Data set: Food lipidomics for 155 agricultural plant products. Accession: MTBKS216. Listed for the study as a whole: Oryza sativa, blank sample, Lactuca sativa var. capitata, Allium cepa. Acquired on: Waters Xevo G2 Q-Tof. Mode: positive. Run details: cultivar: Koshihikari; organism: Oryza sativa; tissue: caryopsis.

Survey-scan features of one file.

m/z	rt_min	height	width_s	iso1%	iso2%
413.2630	5.51	6.8e2	5	-	-
329.0124	5.51	6.7e2	2	-	-
449.3419	5.51	6.0e2	3	-	-
279.1639	5.52	1.6e3	4	-	-
607.4701	5.52	9.2e2	5	-	-
157.0858	5.52	8.9e2	8	-	-
213.1149	5.52	7.5e2	16	-	-
229.1055	5.52	7.3e2	3	-	-
411.4017	5.53	1.3e3	2	-	-
229.1455	5.53	1.1e3	9	-	-
789.6396	5.53	1.1e3	4	61	-
569.5127	5.53	7.0e2	5	-	-
255.1927	5.53	6.5e2	2	-	-
828.6451	5.53	6.3e2	1	-	-
115.0738	5.53	6.1e2	3	-	-
251.1838	5.53	1.6e3	30	-	-
789.6513	5.53	1.2e3	4	-	-
155.1083	5.53	1.1e3	18	-	-
141.0920	5.53	8.0e2	18	-	-
205.0852	5.54	9.3e2	7	-	-
569.5255	5.54	8.4e2	6	-	-
262.1636	5.54	6.5e2	16	-	-
626.5571	5.54	6.1e2	2	-	-
229.1422	5.54	8.7e2	15	-	-
444.4073	5.54	7.3e2	14	-	-
169.0882	5.55	1.4e3	47	-	-
627.5644	5.55	9.7e2	2	-	-
601.5432	5.55	8.2e2	10	-	-
171.1503	5.55	7.9e2	4	-	-
185.1164	5.55	7.3e2	10	-	-
103.1118	5.57	9.6e2	9	-	-
684.5846	5.57	8.4e2	5	-	-
922.7748	5.57	6.9e2	7	-	-
209.1180	5.57	6.7e2	21	-	-
412.3989	5.57	6.3e2	7	-	-
1186.0174	5.58	1.6e3	5	-	-
684.2001	5.58	1.3e3	6	-	-
267.1553	5.58	1.1e3	7	-	-
756.4284	5.58	7.5e2	5	-	-
157.0880	5.58	7.3e2	14	-	-
171.1022	5.58	6.5e2	6	-	-
130.1627	5.58	6.2e2	6	-	-
195.1397	5.58	5.9e2	11	-	-
193.1486	5.60	9.3e2	7	-	-
190.9584	5.62	1.6e3	31	-	-
842.6662	5.62	1.1e3	8	-	-
728.6496	5.62	9.4e2	12	-	-
197.1540	5.62	6.5e2	8	-	-
1002.8269	5.64	7.1e2	8	-	-
928.7681	5.66	1.7e3	10	-	-
213.1485	5.66	9.0e2	10	-	-
197.1155	5.66	5.9e2	12	-	-
723.6259	5.68	8.5e2	10	-	-
786.5843	5.68	7.3e2	11	-	-
179.1068	5.68	6.5e2	15	-	-
171.1068	5.68	6.3e2	6	-	-
754.6547	5.70	1.5e3	11	49	-
255.1992	5.70	8.1e2	8	-	-
371.3173	5.70	7.1e2	11	-	-
153.0916	5.70	6.2e2	20	-	-
195.1277	5.74	9.5e2	7	-	-
165.0930	5.74	6.3e2	12	-	-
229.1479	5.76	1.1e3	15	-	-
1028.8459	5.76	7.1e2	10	-	-
341.3000	5.76	6.2e2	10	-	-
130.1585	5.76	6.1e2	22	-	-
765.6288	5.78	1.6e3	10	-	-
709.6038	5.78	1.4e3	12	-	-
211.1336	5.78	1.4e3	19	-	-
420.3127	5.78	1.3e3	10	-	-
764.6528	5.78	1.2e3	8	-	-
669.5440	5.82	1.8e3	6	49	-
171.1410	5.82	1.2e3	8	-	-
685.5142	5.82	1.2e3	6	37	-
302.1938	5.82	6.6e2	6	-	-
193.1417	5.84	9.4e2	10	-	-
157.0860	5.84	9.3e2	8	-	-
904.7758	5.85	1.0e3	4	-	-
171.1034	5.85	6.8e2	6	-	-
872.6457	5.85	6.7e2	5	-	-
193.1450	5.86	1.1e3	8	-	-
399.3466	5.86	1.0e3	28	-	-
239.1289	5.86	8.9e2	7	-	-
245.1327	5.86	6.4e2	4	-	-
274.1653	5.86	6.2e2	6	-	-
255.1251	5.86	5.9e2	7	-	-
928.7479	5.87	1.7e3	1	-	-
207.1638	5.87	8.7e2	2	-	-
271.1556	5.87	7.2e2	12	-	-
193.1393	5.87	7.0e2	4	-	-
855.6827	5.87	6.9e2	4	-	-
244.1561	5.87	7.7e2	19	-	-
197.1149	5.87	7.3e2	3	-	-
171.1497	5.88	1.2e3	16	-	-
151.0972	5.88	1.1e3	4	-	-
831.6776	5.88	7.7e2	2	-	-
904.7613	5.88	1.6e3	4	65	-
211.1354	5.88	1.6e3	5	-	-
714.6660	5.88	1.3e3	5	-	-
995.7946	5.88	1.2e3	2	-	-
205.0857	5.88	1.0e3	12	-	-
840.6980	5.88	6.7e2	3	-	-
854.6943	5.89	1.5e3	2	-	-
139.0497	5.89	8.4e2	3	-	-
444.4028	5.89	8.1e2	3	-	-
141.0926	5.89	6.2e2	2	-	-
188.9589	5.89	1.6e3	32	-	-
262.1622	5.89	1.0e3	2	-	-
225.1121	5.89	9.1e2	4	-	-
157.0893	5.89	7.1e2	2	-	-
311.2992	5.89	6.2e2	1	-	-
828.6437	5.90	1.5e3	2	53	-
978.7410	5.90	1.2e3	2	-	-
255.1611	5.90	9.3e2	4	-	-
237.1489	5.90	8.9e2	2	-	-
338.3392	5.90	7.3e2	3	-	-
903.7459	5.90	8.4e2	3	-	-
449.3383	5.90	6.8e2	1	-	-
217.1084	5.90	6.5e2	3	-	-
211.0950	5.90	1.3e3	1	-	-
714.6459	5.90	1.1e3	2	-	-
854.6733	5.90	9.9e2	2	-	-
844.6746	5.90	8.3e2	1	-	-
736.6380	5.90	6.4e2	3	-	-
806.6777	5.91	1.3e3	4	-	-
931.7794	5.91	1.3e3	7	50	-
715.6683	5.91	9.4e2	2	-	-
933.7159	5.91	7.0e2	6	80	-
245.1381	5.91	6.5e2	7	-	-
115.0763	5.91	6.1e2	6	-	-
450.3484	5.91	7.8e2	2	-	-
201.1111	5.91	7.2e2	4	-	-
269.1744	5.91	6.5e2	4	-	-
704.6152	5.92	1.3e3	4	50	-
309.2298	5.92	6.6e2	5	-	-
197.1175	5.92	6.4e2	4	-	-
243.1169	5.92	6.1e2	2	-	-
251.1855	5.92	1.6e3	21	-	-
123.0821	5.92	1.2e3	4	-	-
201.1142	5.92	7.5e2	5	-	-
262.1586	5.92	7.5e2	3	-	-
969.7825	5.92	7.1e2	3	-	-
666.5932	5.92	6.2e2	1	-	-
169.1242	5.92	6.0e2	10	-	-
211.1328	5.93	1.4e3	4	-	-
665.6047	5.93	1.0e3	1	-	-
137.1003	5.93	7.8e2	3	-	-
155.1026	5.93	7.7e2	3	-	-
810.6277	5.93	1.8e3	4	-	-
183.1028	5.93	1.2e3	2	-	-
241.1433	5.93	7.0e2	5	-	-
139.0491	5.94	7.8e2	13	-	-
227.2013	5.95	6.8e2	2	-	-
182.1910	5.95	6.5e2	6	-	-
255.1577	5.95	1.2e3	6	-	-
371.3142	5.95	9.6e2	5	-	-
190.9582	5.95	1.4e3	12	-	-
413.2682	5.95	1.1e3	5	-	-
153.0921	5.95	7.3e2	4	-	-
260.1494	5.95	7.1e2	5	-	-
902.7507	5.96	1.1e3	4	-	-
845.6859	5.96	7.1e2	4	-	-
996.7854	5.96	6.7e2	1	-	-
262.1669	5.96	6.1e2	1	-	-
825.6043	5.96	1.1e3	4	-	-
245.1434	5.96	7.7e2	5	-	-
197.1197	5.96	6.7e2	3	-	-
895.7132	5.97	6.1e2	5	-	-
1005.7673	5.97	1.0e3	3	-	-
269.1743	5.97	9.1e2	3	-	-
1004.7830	5.97	8.8e2	3	-	-
269.1385	5.97	7.5e2	9	-	-
806.6925	5.97	6.2e2	2	-	-
420.3191	5.98	1.5e3	9	-	-
1026.7406	5.98	1.1e3	2	-	-
1023.8123	5.98	6.1e2	2	-	-
253.1427	5.98	6.0e2	2	-	-
229.1435	5.98	1.2e3	5	-	-
171.1326	5.98	6.1e2	2	-	-
1022.7960	5.99	1.8e3	3	-	-
169.0880	5.99	1.7e3	2	-	-
399.3411	5.99	1.5e3	1	-	-
930.7498	5.99	1.1e3	2	-	-
810.6142	5.99	8.1e2	1	-	-
338.3382	5.99	6.6e2	12	-	-
171.1493	6.00	1.2e3	7	-	-
444.4069	6.00	8.8e2	3	-	-
926.7395	6.00	8.6e2	3	-	-
167.1082	6.00	7.7e2	5	-	-
329.0075	6.00	6.1e2	2	-	-
149.0261	6.00	1.9e3	2	-	-
615.5744	6.00	1.2e3	3	-	-
1027.7465	6.00	1.1e3	2	-	-
255.1604	6.00	9.5e2	3	-	-
260.1466	6.00	8.3e2	2	-	-
239.1338	6.00	6.9e2	3	-	-
309.2253	6.00	6.8e2	5	-	-
241.1464	6.00	6.8e2	2	-	-
269.1418	6.00	6.4e2	7	-	-
318.1906	6.01	1.0e3	2	-	-
929.7524	6.01	9.9e2	1	-	-
863.6169	6.01	7.7e2	2	-	-
619.5385	6.01	6.0e2	2	-	-
193.1444	6.02	1.4e3	3	-	-
139.0750	6.02	1.0e3	3	-	-
902.7348	6.02	9.8e2	3	-	-
926.7571	6.02	6.9e2	2	-	-
619.5271	6.02	6.7e2	5	-	-
740.6342	6.02	1.1e3	10	-	-
197.1175	6.02	8.8e2	6	-	-
950.8084	6.02	5.9e2	2	-	-
251.1882	6.03	1.8e3	6	-	-
441.3014	6.03	1.2e3	2	-	-
714.5083	6.03	6.7e2	8	-	-
615.5898	6.03	5.9e2	2	-	-
103.1140	6.03	8.7e2	5	-	-
280.1626	6.03	6.2e2	4	-	-
213.1122	6.04	1.1e3	4	-	-
275.1603	6.04	6.0e2	6	-	-
902.7492	6.04	1.0e3	4	-	-
260.1520	6.04	7.6e2	11	-	-
229.1434	6.04	7.6e2	12	-	-
199.1694	6.04	7.2e2	11	-	-
225.1107	6.04	6.7e2	16	-	-
859.6507	6.05	1.1e3	5	-	-
129.1060	6.05	9.3e2	2	-	-
427.3955	6.05	9.1e2	6	-	-
740.6472	6.05	7.2e2	8	-	-
416.3727	6.05	6.3e2	4	-	-
855.7000	6.05	1.3e3	8	-	-
766.6728	6.05	1.1e3	2	-	-
211.1304	6.05	1.0e3	11	-	-
615.5659	6.05	9.1e2	6	-	-
428.3796	6.05	6.0e2	6	-	-
805.6871	6.06	7.9e2	5	-	-
269.1728	6.06	6.2e2	9	-	-
831.6872	6.08	1.8e3	7	-	-
171.1006	6.08	7.2e2	8	-	-
707.6291	6.10	1.4e3	5	-	-
682.6194	6.10	1.3e3	7	-	-
710.6407	6.10	7.5e2	7	-	-
836.6322	6.10	7.0e2	5	-	-
907.7802	6.10	6.2e2	7	-	-
341.3059	6.10	6.0e2	5	-	-
835.6421	6.12	1.2e3	8	-	-
759.2207	6.12	1.2e3	5	-	-
870.7112	6.12	1.2e3	13	64	-
690.4970	6.12	8.4e2	7	-	-
908.7315	6.12	8.3e2	9	-	-
971.7894	6.12	5.9e2	10	-	-
449.3471	6.14	7.5e2	8	-	-
237.1469	6.14	5.9e2	13	-	-
420.3164	6.16	1.4e3	8	-	-
728.6670	6.16	1.2e3	7	-	-
157.0870	6.16	6.9e2	12	-	-
626.5841	6.17	1.5e3	5	-	-
185.1175	6.17	1.0e3	16	-	-
205.0824	6.17	8.6e2	10	-	-
931.7835	6.19	1.6e3	3	-	-
1003.7549	6.19	6.7e2	5	-	-
605.5427	6.20	1.7e3	4	47	-
190.9620	6.20	1.1e3	11	-	-
909.7050	6.20	8.8e2	10	-	-
309.2298	6.20	7.6e2	7	-	-
877.6154	6.20	6.7e2	5	-	-
600.5723	6.21	1.4e3	5	44	-
910.7039	6.21	1.2e3	3	-	-
828.6466	6.21	1.1e3	7	53	-
209.1198	6.22	7.1e2	9	-	-
211.1342	6.22	1.3e3	21	-	-
1002.7406	6.22	1.3e3	4	-	-
863.6674	6.22	6.4e2	6	-	-
171.1379	6.22	6.3e2	5	-	-
935.7440	6.23	1.1e3	6	-	-
839.6252	6.23	1.0e3	4	70	-
229.1484	6.23	9.3e2	12	-	-
825.6481	6.23	7.9e2	5	-	-
981.7713	6.23	1.3e3	2	-	-
698.2556	6.23	1.1e3	3	-	-
971.7854	6.23	8.8e2	2	-	-
179.1067	6.23	6.6e2	8	-	-
1007.7771	6.24	9.1e2	6	-	-
255.1585	6.24	8.1e2	8	-	-
167.1049	6.24	7.3e2	7	-	-
420.3213	6.25	1.3e3	6	-	-
241.1425	6.25	7.2e2	7	-	-
945.7766	6.27	7.3e2	6	-	-
707.6294	6.27	6.6e2	4	-	-
183.1023	6.29	1.7e3	25	-	-
687.5238	6.29	8.5e2	5	-	-
213.1136	6.29	6.5e2	5	-	-
851.6274	6.29	6.4e2	5	-	-
139.0526	6.30	6.4e2	14	-	-
450.3595	6.30	5.9e2	5	-	-
652.6076	6.31	1.0e3	4	29	-
444.4014	6.31	6.6e2	7	-	-
338.3416	6.33	7.1e2	12	-	-
151.0968	6.33	6.8e2	16	-	-
671.6705	6.33	6.5e2	2	-	-
130.1603	6.33	6.5e2	18	-	-
119.0908	6.33	6.0e2	13	-	-
102.0912	6.33	6.0e2	13	-	-
871.5714	6.34	1.7e3	7	69	-
153.0937	6.34	7.7e2	9	-	-
844.6989	6.35	1.7e3	6	57	-
251.1854	6.35	1.6e3	21	-	-
244.1547	6.35	1.0e3	6	-	-
205.0877	6.35	8.2e2	6	-	-
857.6978	6.35	7.3e2	7	-	-
309.2243	6.35	6.3e2	10	-	-
255.1918	6.36	6.6e2	8	-	-
756.7163	6.36	6.5e2	3	-	-
195.1236	6.37	9.4e2	9	-	-
420.3145	6.39	1.0e3	5	-	-
881.7446	6.39	8.4e2	8	-	-
213.1101	6.39	8.1e2	6	-	-
116.1060	6.39	6.1e2	6	-	-
710.6712	6.41	9.7e2	6	-	-
246.1714	6.41	9.0e2	7	-	-
973.7890	6.41	7.7e2	4	55	-
835.6826	6.42	1.4e3	5	-	-
401.2882	6.42	1.4e3	7	-	-
846.7128	6.42	8.7e2	4	52	-
1048.8094	6.42	6.8e2	6	-	-
397.3836	6.43	1.4e3	7	33	-
907.7524	6.44	8.9e2	5	-	-
714.5126	6.45	9.2e2	6	-	-
225.1465	6.45	7.4e2	4	-	-
806.6857	6.45	6.7e2	3	-	-
853.6167	6.47	8.8e2	4	-	-
135.1003	6.47	6.3e2	4	-	-
982.7659	6.48	9.8e2	4	-	-
948.8058	6.48	6.0e2	4	-	-
213.1159	6.49	1.1e3	5	-	-
371.3176	6.49	9.9e2	13	-	-
982.7841	6.49	1.4e3	5	53	-
1000.8120	6.49	9.6e2	5	-	-
187.1293	6.49	6.5e2	4	-	-
830.6703	6.49	6.2e2	4	-	-
847.7036	6.49	6.1e2	3	-	-
872.7059	6.50	1.7e3	5	-	-
229.1453	6.50	1.1e3	7	-	-
620.5774	6.50	9.5e2	4	-	-
193.1453	6.50	9.3e2	2	-	-
239.1281	6.50	6.6e2	3	-	-
288.1796	6.50	6.0e2	5	-	-
183.1034	6.51	1.3e3	24	-	-
971.8095	6.51	7.0e2	3	-	-
267.1585	6.51	6.5e2	3	-	-
123.9313	6.51	6.1e2	6	-	-
879.6410	6.51	8.9e2	5	-	-
973.8155	6.51	7.3e2	2	-	-
227.1284	6.52	1.8e3	31	-	-
151.0991	6.52	7.8e2	7	-	-
444.4022	6.52	7.2e2	6	-	-
831.6654	6.52	6.7e2	2	-	-
193.1436	6.53	9.3e2	5	-	-
413.2658	6.53	7.5e2	7	-	-
188.9550	6.53	9.9e2	4	-	-
309.2225	6.53	8.2e2	4	-	-
934.8084	6.53	7.8e2	3	-	-
872.7428	6.53	7.8e2	1	-	-
888.7905	6.53	7.1e2	2	-	-
188.9589	6.53	1.5e3	44	-	-
1026.8193	6.53	1.2e3	3	-	-
642.6092	6.53	7.5e2	1	-	-
886.7531	6.54	1.4e3	2	-	-
157.0881	6.54	8.4e2	12	-	-
269.2425	6.54	8.4e2	2	-	-
517.2939	6.54	6.3e2	5	-	-
260.1523	6.54	6.0e2	2	-	-
123.0820	6.54	1.1e3	1	-	-
832.6980	6.54	8.8e2	4	-	-
195.1251	6.54	8.6e2	1	-	-
195.1371	6.54	8.0e2	3	-	-
690.5009	6.54	7.3e2	3	-	-
1025.8143	6.54	6.8e2	2	-	-
209.0832	6.54	6.1e2	2	-	-
257.1417	6.54	6.1e2	2	-	-
887.7574	6.55	1.6e3	5	-	-
211.1342	6.55	1.4e3	13	-	-
239.1263	6.55	1.1e3	2	-	-
929.7745	6.55	9.9e2	6	-	-
288.1767	6.55	6.7e2	4	-	-
244.1579	6.55	6.5e2	4	-	-
929.7585	6.55	1.3e3	3	-	-
155.1080	6.55	8.6e2	12	-	-
139.1135	6.55	7.2e2	1	-	-
1004.7601	6.55	5.9e2	3	-	-
237.1464	6.56	6.1e2	2	-	-
141.0899	6.56	9.0e2	5	-	-
713.6645	6.56	8.9e2	2	-	-
642.5960	6.56	8.0e2	3	-	-
872.7096	6.56	7.8e2	3	-	-
449.3447	6.56	7.6e2	5	-	-
117.0924	6.56	6.8e2	3	-	-
937.7478	6.57	8.6e2	3	58	46
171.1056	6.57	7.0e2	5	-	-
683.6737	6.57	1.5e3	4	-	-
205.0858	6.57	9.3e2	6	-	-
